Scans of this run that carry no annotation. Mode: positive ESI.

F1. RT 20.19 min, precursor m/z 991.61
654.418:314 838.663:516 860.638:418 864.530:353 890.572:313 905.607:999 906.706:406 963.677:691 964.695:436 973.715:519

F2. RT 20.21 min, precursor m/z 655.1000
536.437:231 551.433:174 570.371:649 595.295:762 600.168:173 605.232:172 619.364:242 622.266:999 623.398:659 637.103:373

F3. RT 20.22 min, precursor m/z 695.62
483.339:541 484.415:203 539.400:505 605.505:539 623.543:999 624.596:310 635.570:385 636.603:242 677.487:512 678.561:240

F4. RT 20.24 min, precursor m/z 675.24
557.371:999 588.483:151 615.296:310 616.460:230 631.272:40 643.302:970 647.249:43

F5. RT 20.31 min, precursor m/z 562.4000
266.182:66 322.334:45 338.128:342 380.331:56 394.230:999 395.199:44 490.332:239 544.377:248 545.432:67

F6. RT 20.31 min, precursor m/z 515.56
185.088:999 259.222:702 353.227:815 442.657:182 444.316:364 446.480:197 457.556:264 471.432:501 479.774:196 497.444:321

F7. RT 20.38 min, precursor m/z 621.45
543.535:188 544.308:999 545.287:441 557.303:177 559.339:115 560.545:84 561.383:171 562.204:85 603.345:349 604.207:130

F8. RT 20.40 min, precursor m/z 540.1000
440.020:96 451.390:105 479.315:499 480.539:127 497.477:218 511.111:127 513.240:999 513.854:83 521.579:108 523.361:230

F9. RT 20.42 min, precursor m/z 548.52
308.227:199 324.215:43 380.204:999 381.295:117 476.304:411 477.322:80 530.403:253 531.489:68

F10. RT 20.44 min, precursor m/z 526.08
184.045:467 435.226:639 453.256:410 467.163:452 490.581:673 496.224:679 497.273:492 507.490:806 508.281:999 512.061:414

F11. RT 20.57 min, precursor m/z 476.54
155.031:202 161.999:40 176.034:748 177.168:65 252.149:999 253.136:117 266.104:56 306.150:35 308.040:90 458.396:35

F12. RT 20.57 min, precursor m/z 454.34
191.036:186 372.257:145 382.275:431 410.206:222 411.917:214 418.142:173 426.248:496 436.308:999 439.350:275 440.271:722

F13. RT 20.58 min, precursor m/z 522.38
276.255:999 290.271:279 302.249:179 303.987:211 316.209:634 318.135:93 418.184:92 432.154:113 436.235:326 450.238:227

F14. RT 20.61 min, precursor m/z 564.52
380.244:198 381.200:573 382.240:473 394.211:196 395.305:587 396.272:763 478.415:514 492.379:675 546.308:999 547.437:215

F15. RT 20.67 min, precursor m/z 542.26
385.893:280 388.862:286 431.390:298 497.578:442 506.377:334 507.713:352 511.104:502 523.261:999 524.260:852 533.616:396

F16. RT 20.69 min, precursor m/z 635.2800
499.503:161 533.384:516 557.412:304 575.360:217 576.350:355 591.286:371 603.242:294 616.763:374 617.401:999 618.399:535

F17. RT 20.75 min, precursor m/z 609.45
515.358:39 531.350:220 532.458:95 549.387:38 559.337:90 563.451:42 565.440:88 577.363:95 591.294:999 592.385:311

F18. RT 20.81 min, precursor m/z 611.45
517.560:37 532.869:69 533.492:155 552.336:44 561.350:108 565.474:45 579.313:97 592.672:85 593.301:999 594.305:112

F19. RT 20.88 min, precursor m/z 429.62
344.283:259 358.217:197 362.231:231 387.256:180 400.354:116 401.325:293 402.309:247 411.338:215 414.293:994 415.309:999

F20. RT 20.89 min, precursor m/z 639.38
441.889:75 442.999:119 561.390:51 571.325:203 580.273:64 592.396:59 593.069:206 607.254:151 608.354:45 621.255:999

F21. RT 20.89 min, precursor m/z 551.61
461.398:128 462.307:82 478.379:67 505.354:145 507.344:81 522.534:125 523.380:260 524.344:115 533.346:999 534.392:382

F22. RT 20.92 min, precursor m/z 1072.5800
526.990:160 645.403:142 812.581:191 913.593:157 925.698:776 926.801:999 928.167:341 1014.853:254 1035.736:161 1054.667:316

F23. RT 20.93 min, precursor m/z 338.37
110.998:57 122.946:47 153.117:46 165.046:60 184.208:70 254.252:133 310.077:41 321.201:999 323.263:51 328.992:116

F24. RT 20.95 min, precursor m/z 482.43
334.284:469 370.339:169 388.374:340 402.307:193 442.191:193 454.408:303 455.446:175 464.402:999 465.450:340 468.260:228

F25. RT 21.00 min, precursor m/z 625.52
340.385:122 521.289:220 538.411:999 539.405:304 565.376:495 566.317:275 581.313:550 582.342:149 607.267:930 608.361:302

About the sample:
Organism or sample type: Okeania plumata
Instrument: LTQ Advantage Max spectrometer
Method: LTQ Advantage Max
Material: cyanobacteria
Dataset: Cyanobacteria, Okeania plumata
